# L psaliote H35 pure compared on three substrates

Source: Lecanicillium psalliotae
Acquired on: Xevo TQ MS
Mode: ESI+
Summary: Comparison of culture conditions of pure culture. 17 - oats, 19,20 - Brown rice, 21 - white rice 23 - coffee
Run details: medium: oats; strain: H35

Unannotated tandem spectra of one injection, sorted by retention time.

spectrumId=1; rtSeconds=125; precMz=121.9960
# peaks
66.0480 = 42
77.0379 = 30
96.0451 = 30
99.0308 = 100
106.0571 = 37
108.0600 = 60

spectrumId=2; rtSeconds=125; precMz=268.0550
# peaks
119.0332 = 2
136.0624 = 100
137.0637 = 13
144.0118 = 2
168.0218 = 3
171.0269 = 3
179.9873 = 2
198.0352 = 18
211.0017 = 2
211.0587 = 2
225.9632 = 2
226.0286 = 59
227.0315 = 7
228.0335 = 2

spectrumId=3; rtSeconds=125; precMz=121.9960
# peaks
96.0480 = 100
99.0246 = 22
103.0146 = 25

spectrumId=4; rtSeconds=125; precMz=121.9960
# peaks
65.0400 = 69
79.0550 = 85
94.0349 = 100
95.0684 = 47
97.0275 = 42
110.0541 = 38

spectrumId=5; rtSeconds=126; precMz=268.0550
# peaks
119.0356 = 2
136.0623 = 100
137.0624 = 11
156.0215 = 3
183.1157 = 3
185.0158 = 2
198.0358 = 19
204.9627 = 2
212.0568 = 1
223.0743 = 2
226.0293 = 37
227.0309 = 6
227.0483 = 2
244.0380 = 2

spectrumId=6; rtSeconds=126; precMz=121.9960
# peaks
65.0353 = 40
79.0558 = 50
93.0631 = 29
94.0377 = 29
94.0667 = 34
97.0803 = 100
99.0261 = 54
106.0658 = 71

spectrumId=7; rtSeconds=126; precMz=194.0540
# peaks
95.0183 = 51
99.0767 = 90
113.0170 = 64
113.9649 = 93
124.9901 = 63
125.0684 = 33
135.0409 = 100
155.0258 = 44
157.0101 = 79
158.0416 = 50
167.8709 = 33
176.0485 = 90
177.0393 = 39
178.0546 = 65

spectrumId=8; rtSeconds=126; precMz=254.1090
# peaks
166.1323 = 11
167.1155 = 8
168.9481 = 8
194.1303 = 20
195.0255 = 7
195.1126 = 100
196.1181 = 13
197.0017 = 11
212.0122 = 15
214.0278 = 8
215.0062 = 15
215.0186 = 11
237.1365 = 12
240.0861 = 9

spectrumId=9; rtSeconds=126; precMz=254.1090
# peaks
140.9514 = 4
149.9829 = 4
167.1182 = 11
184.0134 = 8
194.1285 = 23
194.8979 = 5
195.1142 = 100
196.1229 = 5
197.0017 = 4
197.1225 = 5
210.0357 = 4
212.0128 = 5
237.1397 = 13
240.0495 = 4

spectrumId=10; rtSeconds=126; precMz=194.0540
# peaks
72.9375 = 14
110.9432 = 29
113.9629 = 17
114.0531 = 12
124.0472 = 12
125.0725 = 18
132.0595 = 19
135.0447 = 100
157.0127 = 21
166.1331 = 13
167.1201 = 16
176.0443 = 14
179.0829 = 12
182.1062 = 18

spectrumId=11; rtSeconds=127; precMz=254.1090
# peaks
125.0748 = 3
166.1273 = 3
167.1214 = 4
184.0147 = 8
184.0287 = 2
187.0175 = 3
194.1300 = 24
195.1129 = 100
196.1166 = 10
197.1198 = 2
212.0119 = 4
215.0291 = 2
237.1367 = 5
238.0241 = 2

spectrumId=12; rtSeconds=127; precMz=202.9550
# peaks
83.9389 = 24
98.0187 = 22
104.9930 = 47
123.9486 = 36
136.0583 = 27
142.0671 = 19
146.9680 = 26
150.0970 = 37
158.0356 = 37
158.9633 = 32
160.0568 = 22
162.0210 = 18
164.0753 = 20
164.9752 = 100

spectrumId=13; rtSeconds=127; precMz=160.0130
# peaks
54.0399 = 11
71.9712 = 9
79.0383 = 9
100.9698 = 10
115.0520 = 31
117.0548 = 18
117.1223 = 13
118.0846 = 8
132.0820 = 100
133.0595 = 9
134.0670 = 12
135.9841 = 9
137.0864 = 18
142.9903 = 8

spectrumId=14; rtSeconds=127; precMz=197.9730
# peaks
72.9860 = 9
78.9977 = 8
97.9708 = 4
106.9919 = 39
107.1455 = 3
114.9814 = 4
116.9770 = 100
117.0456 = 4
118.9823 = 4
132.9910 = 4
157.0112 = 7
158.0028 = 35
158.9575 = 3
181.9771 = 3

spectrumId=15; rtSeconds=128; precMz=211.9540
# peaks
84.0493 = 14
90.9021 = 18
116.1013 = 41
125.0895 = 15
131.9302 = 100
132.9577 = 25
134.0609 = 31
143.0337 = 22
152.0700 = 87
156.0233 = 27
171.0293 = 15
172.0214 = 15
175.0202 = 43
198.0402 = 35

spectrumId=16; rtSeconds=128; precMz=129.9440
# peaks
88.9755 = 30
91.0579 = 100
104.0600 = 57
105.0750 = 79
111.0473 = 57
116.0640 = 33

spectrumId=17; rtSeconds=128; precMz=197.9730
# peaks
72.9867 = 12
78.9983 = 6
82.0251 = 10
88.9831 = 9
96.9598 = 5
106.9928 = 81
114.9437 = 5
116.9773 = 100
140.0264 = 4
156.0243 = 4
157.0097 = 9
158.0041 = 56
159.0062 = 15
181.9818 = 7

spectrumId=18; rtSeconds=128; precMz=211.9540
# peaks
77.0426 = 13
90.9033 = 15
116.1106 = 12
131.9330 = 58
134.0639 = 34
135.0645 = 18
151.9762 = 17
152.0702 = 100
153.0673 = 14
156.0239 = 11
175.0187 = 19
178.0347 = 18
180.0297 = 19
198.0318 = 25

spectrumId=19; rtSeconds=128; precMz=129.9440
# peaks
88.9850 = 48
117.0581 = 100

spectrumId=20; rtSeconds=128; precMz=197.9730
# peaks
72.9833 = 3
72.9898 = 8
97.9694 = 3
106.9922 = 54
114.0131 = 3
116.9762 = 100
117.9826 = 10
129.0112 = 3
130.0501 = 4
140.9515 = 7
157.0085 = 8
158.0045 = 27
159.0025 = 4
181.9890 = 3

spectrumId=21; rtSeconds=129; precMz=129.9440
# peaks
74.9373 = 33
78.0285 = 100
79.0020 = 72
106.0723 = 62

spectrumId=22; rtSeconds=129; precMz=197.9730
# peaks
72.9880 = 16
78.9965 = 5
88.9821 = 3
106.9919 = 35
107.0441 = 4
113.0233 = 5
116.9773 = 100
129.0162 = 3
137.0937 = 3
141.0139 = 3
158.0042 = 31
160.0222 = 4
166.0178 = 5
181.9808 = 4

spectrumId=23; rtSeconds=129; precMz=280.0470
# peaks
108.9979 = 6
122.0708 = 9
128.0688 = 10
136.0626 = 100
137.0677 = 8
140.9828 = 5
201.0463 = 95
202.0507 = 14
202.9891 = 6
203.0584 = 6
213.8941 = 11
238.0316 = 5
243.0853 = 5
261.0808 = 6

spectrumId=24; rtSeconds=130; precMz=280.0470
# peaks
136.0631 = 100
137.0658 = 8
181.9951 = 4
197.0546 = 4
197.9790 = 3
200.8611 = 4
201.0479 = 63
201.1899 = 3
202.0494 = 10
203.0494 = 4
213.8836 = 3
214.8964 = 4

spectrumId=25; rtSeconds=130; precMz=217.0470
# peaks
105.0011 = 33
116.0982 = 32
116.1087 = 81
117.1158 = 25
133.9254 = 100
134.9202 = 31
137.9888 = 86
145.0521 = 31
155.0679 = 43
175.0519 = 95
178.0145 = 40
183.0135 = 26
183.0276 = 37
183.9292 = 33

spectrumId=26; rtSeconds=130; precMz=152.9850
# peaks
72.9409 = 36
79.0564 = 39
80.0500 = 46
111.9766 = 38
112.0235 = 32
113.9656 = 89
120.0104 = 44
124.0183 = 30
124.0776 = 38
127.0828 = 37
135.0314 = 54
136.0460 = 100
137.0523 = 37
151.0259 = 42

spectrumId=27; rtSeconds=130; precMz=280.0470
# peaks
136.0628 = 100
137.0619 = 4
153.0656 = 3
172.8610 = 3
174.0986 = 2
193.9304 = 4
197.9778 = 2
200.8597 = 5
201.0462 = 54
202.0519 = 5
213.8885 = 4
219.1082 = 3
243.0865 = 2
265.1173 = 6

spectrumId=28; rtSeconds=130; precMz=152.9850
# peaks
68.0516 = 11
70.0673 = 32
86.0095 = 16
110.0353 = 10
110.0576 = 10
113.9653 = 100
114.9658 = 20
124.0193 = 27
124.0750 = 10
125.0708 = 13
135.0343 = 15
136.0424 = 44
137.0172 = 40
137.0980 = 15

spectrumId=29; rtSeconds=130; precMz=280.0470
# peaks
136.0631 = 100
137.0688 = 5
170.9181 = 2
173.0522 = 3
193.9252 = 3
195.9346 = 2
200.8569 = 3
201.0475 = 48
202.0498 = 6
213.8901 = 7
239.0779 = 2
241.0787 = 4
241.8853 = 3
265.0580 = 4

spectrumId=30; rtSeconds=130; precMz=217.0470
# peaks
105.0140 = 51
116.1059 = 50
116.9802 = 98
123.1177 = 80
133.9229 = 49
141.0166 = 53
147.0327 = 80
158.0242 = 69
163.0635 = 81
171.1004 = 60
179.9985 = 100
189.1151 = 59
200.0262 = 53
203.0758 = 50

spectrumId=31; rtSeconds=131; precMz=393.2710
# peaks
204.9630 = 68
214.9278 = 67
217.0412 = 40
241.0987 = 100
244.9762 = 54
259.9379 = 41
281.1697 = 50
291.9789 = 47
295.1002 = 43
305.8372 = 41
307.1347 = 79
311.1701 = 53
313.1933 = 41
336.9044 = 42

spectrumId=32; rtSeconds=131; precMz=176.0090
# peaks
72.9862 = 18
94.9699 = 18
96.9616 = 97
106.9917 = 52
109.9701 = 17
116.9745 = 30
116.9829 = 19
130.0668 = 100
137.9897 = 32
148.0796 = 27
158.0647 = 19
159.0665 = 17
160.0581 = 24
160.0745 = 17

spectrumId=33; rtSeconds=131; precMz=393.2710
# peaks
169.1054 = 30
201.9108 = 39
246.9878 = 36
267.1820 = 35
294.0677 = 32
308.0323 = 34
313.1299 = 35
313.1974 = 62
314.0269 = 30
340.9267 = 30
346.9452 = 38
355.1628 = 37
361.1311 = 100
377.1617 = 35

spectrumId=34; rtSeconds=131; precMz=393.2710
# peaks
236.0573 = 59
248.9499 = 89
263.9328 = 59
264.9912 = 100
270.9295 = 99
287.9973 = 61
302.9883 = 53
314.7912 = 45
335.1404 = 49
338.9279 = 42
340.9355 = 51
355.0653 = 45
356.1722 = 55
375.2145 = 42

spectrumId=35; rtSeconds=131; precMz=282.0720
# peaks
119.0332 = 4
136.0624 = 100
137.0672 = 8
184.9115 = 5
200.9966 = 4
201.8660 = 3
211.0013 = 3
213.8861 = 6
214.8903 = 3
223.0671 = 3
239.0595 = 5
241.0783 = 14
242.0773 = 4
266.9961 = 4

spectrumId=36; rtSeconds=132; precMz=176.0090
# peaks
72.9880 = 36
96.9629 = 71
106.9907 = 87
116.9770 = 68
130.0672 = 77
132.0786 = 23
135.0428 = 34
137.9600 = 38
137.9873 = 21
146.0604 = 20
151.0288 = 29
158.0021 = 49
158.0623 = 100
160.0739 = 34

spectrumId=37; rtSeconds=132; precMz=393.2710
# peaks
140.0784 = 56
262.8197 = 50
278.9080 = 49
290.0396 = 45
305.8624 = 77
312.8007 = 42
314.1960 = 51
330.8966 = 33
336.0792 = 56
338.9324 = 75
352.1102 = 50
363.6893 = 100
376.1339 = 33
379.2966 = 37

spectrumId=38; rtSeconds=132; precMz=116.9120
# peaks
75.0401 = 47
77.0398 = 100
84.0788 = 87
84.0864 = 41
102.0164 = 47
115.0511 = 28

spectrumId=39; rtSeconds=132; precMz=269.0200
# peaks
112.9657 = 73
136.0613 = 98
137.0622 = 53
166.0044 = 37
168.9554 = 55
185.0397 = 100
185.9277 = 59
190.9503 = 70
219.0249 = 51
228.0363 = 87
228.0502 = 46
230.0361 = 66
242.1015 = 73
250.0260 = 37

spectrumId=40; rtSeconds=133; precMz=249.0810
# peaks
127.0398 = 24
141.0064 = 23
142.0465 = 17
144.9165 = 24
160.9057 = 21
160.9617 = 18
188.9077 = 100
190.1373 = 31
193.0066 = 25
193.0783 = 17
206.9162 = 71
219.1258 = 35
222.9561 = 52
231.1365 = 20

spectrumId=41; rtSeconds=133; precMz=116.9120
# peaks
60.9914 = 17
77.0383 = 12
84.0765 = 100
90.0407 = 37
90.0498 = 27

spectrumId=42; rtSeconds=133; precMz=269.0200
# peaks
136.0635 = 100
137.0669 = 17
143.0303 = 18
150.9992 = 20
157.0033 = 17
184.0583 = 48
185.9317 = 22
190.0043 = 21
204.9423 = 18
210.0343 = 28
211.0546 = 24
228.0454 = 81
230.0272 = 50
242.1000 = 39

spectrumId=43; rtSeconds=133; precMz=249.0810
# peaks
122.0371 = 12
123.0769 = 18
144.9149 = 49
170.0068 = 20
178.9691 = 16
188.9053 = 100
192.9787 = 19
193.0018 = 17
204.9467 = 18
206.9164 = 46
209.0228 = 29
210.9907 = 17
211.0544 = 23
212.1380 = 29

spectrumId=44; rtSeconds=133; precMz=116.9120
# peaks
60.9882 = 71
92.0227 = 71
102.0131 = 100

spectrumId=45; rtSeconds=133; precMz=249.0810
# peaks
121.9786 = 11
134.0592 = 15
136.0615 = 19
143.9830 = 13
144.9169 = 20
169.9136 = 12
184.9493 = 11
188.9082 = 100
189.9051 = 15
192.9847 = 13
204.0885 = 12
206.9165 = 44
211.0501 = 15
231.0422 = 12

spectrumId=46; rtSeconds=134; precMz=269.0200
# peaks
136.0633 = 36
141.9424 = 16
167.0083 = 40
182.9893 = 30
183.0057 = 17
209.0155 = 24
213.0686 = 21
227.0502 = 17
228.0459 = 100
229.0713 = 60
230.0606 = 17
233.0365 = 14
250.1130 = 29
251.0804 = 19

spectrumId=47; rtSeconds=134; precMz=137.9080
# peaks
78.9494 = 3
94.0267 = 4
96.0409 = 3
96.9615 = 100
97.9636 = 15
98.9612 = 7
98.9819 = 6
109.0768 = 3
110.0526 = 3
110.0650 = 8
122.0241 = 4
122.0955 = 3
123.0691 = 10
128.9418 = 3

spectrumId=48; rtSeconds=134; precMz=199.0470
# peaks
78.9969 = 7
88.9802 = 10
106.9932 = 61
116.9765 = 100
129.0082 = 4
138.9683 = 4
140.9536 = 4
147.0242 = 6
153.1037 = 11
154.1079 = 5
157.0053 = 6
158.0054 = 50
159.0241 = 7
181.0925 = 5

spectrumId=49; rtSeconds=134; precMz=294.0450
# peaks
134.0610 = 67
152.0646 = 33
152.0742 = 100
155.0311 = 22
175.9382 = 19
193.0109 = 19
213.1022 = 21
233.0880 = 21
237.0286 = 21
248.1006 = 64
248.1112 = 21
254.0143 = 25
255.9840 = 24
256.0225 = 37

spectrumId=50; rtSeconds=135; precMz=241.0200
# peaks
142.9039 = 61
144.1059 = 43
155.0246 = 40
158.9724 = 33
170.0428 = 32
181.0975 = 63
182.0437 = 35
184.0132 = 41
184.0240 = 31
184.1680 = 28
193.1404 = 93
200.0503 = 100
202.0298 = 35
202.1142 = 28

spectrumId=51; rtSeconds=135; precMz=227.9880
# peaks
124.0408 = 41
130.9890 = 47
140.9517 = 100
148.9066 = 48
167.0442 = 54
169.0189 = 88
169.0458 = 35
174.0584 = 46
187.0188 = 80
190.9988 = 36
193.0525 = 33
211.0495 = 48
213.0225 = 40
213.1256 = 36

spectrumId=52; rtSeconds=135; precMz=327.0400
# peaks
111.0487 = 41
150.0751 = 100
151.0797 = 92
215.0247 = 42
221.0418 = 44
226.8804 = 38
229.7525 = 40
231.0566 = 45
244.0324 = 42
246.8658 = 91
269.0706 = 43
282.0418 = 71
285.1438 = 41
309.1278 = 37

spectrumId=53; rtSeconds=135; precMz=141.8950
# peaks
60.9885 = 16
65.0384 = 2
68.0563 = 1
78.9976 = 1
100.9576 = 3
102.0140 = 100
103.0173 = 3
103.9541 = 3
112.0247 = 2
113.0293 = 15
117.0717 = 1
120.0218 = 7
126.0363 = 20
129.0698 = 2

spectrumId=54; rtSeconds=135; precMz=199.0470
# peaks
63.0069 = 5
72.9882 = 18
106.9926 = 75
113.0192 = 7
116.9764 = 100
121.0761 = 5
132.0000 = 6
139.0247 = 5
153.1037 = 5
157.0032 = 5
158.0022 = 53
158.9564 = 6
163.0887 = 9
182.1112 = 5

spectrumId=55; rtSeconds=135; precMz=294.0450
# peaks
134.0624 = 19
152.0698 = 100
160.9591 = 39
161.9211 = 21
181.9759 = 19
193.0127 = 20
207.0025 = 21
211.0283 = 20
227.0244 = 24
236.0951 = 23
239.0145 = 40
248.1095 = 34
251.9150 = 20
264.1177 = 49

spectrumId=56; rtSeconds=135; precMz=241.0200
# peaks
102.0918 = 68
145.0521 = 48
160.9978 = 36
168.1378 = 37
180.0635 = 37
181.0993 = 98
183.0244 = 42
183.9338 = 100
193.1382 = 33
199.0162 = 50
201.0367 = 53
202.1104 = 54
204.0265 = 32
223.0350 = 56

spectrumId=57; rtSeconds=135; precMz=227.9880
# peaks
113.9637 = 82
140.9517 = 71
145.0083 = 45
148.9139 = 44
151.0319 = 30
158.9645 = 30
167.0503 = 43
168.0512 = 59
168.9487 = 100
169.0188 = 56
187.0245 = 69
189.9417 = 37
210.0459 = 36
213.0511 = 40

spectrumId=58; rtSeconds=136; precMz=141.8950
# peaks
60.9865 = 10
99.0225 = 2
100.0160 = 2
100.9588 = 2
102.0153 = 100
102.1409 = 2
113.0284 = 8
114.0370 = 1
120.0259 = 6
126.0389 = 24
127.1410 = 2
128.0072 = 4
128.0158 = 3
128.0614 = 2

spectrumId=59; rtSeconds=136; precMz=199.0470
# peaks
63.0052 = 8
72.9865 = 15
78.9977 = 7
106.9931 = 68
116.9766 = 100
134.0811 = 9
142.9918 = 7
157.0091 = 7
158.0035 = 56
158.9888 = 5
159.0106 = 5
163.0866 = 19
183.0528 = 5
187.1020 = 5

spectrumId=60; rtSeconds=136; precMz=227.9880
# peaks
97.9640 = 46
147.0708 = 91
155.0439 = 45
168.0506 = 74
168.9480 = 90
169.0116 = 100
169.0220 = 48
171.0258 = 57
186.9635 = 42
188.0541 = 52
190.9996 = 64
210.0459 = 42
214.0555 = 59
214.0788 = 48
